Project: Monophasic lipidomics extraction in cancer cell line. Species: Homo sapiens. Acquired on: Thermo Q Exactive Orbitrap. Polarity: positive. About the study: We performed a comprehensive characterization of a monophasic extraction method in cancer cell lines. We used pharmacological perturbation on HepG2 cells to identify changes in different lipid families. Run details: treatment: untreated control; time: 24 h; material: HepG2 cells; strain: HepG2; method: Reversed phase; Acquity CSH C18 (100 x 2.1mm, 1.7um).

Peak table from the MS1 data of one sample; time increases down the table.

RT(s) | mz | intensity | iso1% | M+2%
1098 | 1036.674 | 6.9e5 | - | -
1098 | 1156.633 | 4.3e5 | - | -
1099 | 818.738 | 1.2e6 | - | -
1099 | 916.715 | 8.4e5 | - | -
1099 | 1134.651 | 4.9e5 | - | -
1099 | 932.683 | 2.4e5 | - | -
1099 | 600.803 | 3.3e6 | 1 | 4
1099 | 1014.692 | 5.8e5 | - | -
1099 | 404.839 | 3.0e5 | - | -
1099 | 834.707 | 2.5e5 | - | -
1100 | 480.844 | 1.6e6 | - | -
1100 | 698.780 | 1.1e6 | - | -
1100 | 262.899 | 3.3e5 | - | -
1101 | 796.757 | 7.6e5 | - | -
1101 | 578.821 | 7.3e5 | - | -
1101 | 894.734 | 5.6e5 | - | -
1101 | 1112.670 | 3.6e5 | - | -
1101 | 262.907 | 4.0e6 | - | -
1101 | 308.092 | 2.1e6 | 10 | 4
1101 | 348.071 | 1.2e6 | 10 | 2
1101 | 398.841 | 4.6e5 | - | -
1102 | 676.798 | 5.7e5 | - | -
1102 | 992.711 | 3.6e5 | - | -
1103 | 360.884 | 1.2e6 | - | -
1103 | 774.775 | 4.2e5 | - | -
1103 | 458.862 | 8.5e5 | - | -
1104 | 872.752 | 3.0e5 | - | -
1107 | 556.839 | 3.3e5 | - | -
1111 | 338.902 | 2.9e5 | - | -
1114 | 240.925 | 3.1e5 | - | -
1141 | 308.036 | 2.6e5 | - | -
1141 | 240.957 | 2.5e5 | - | -
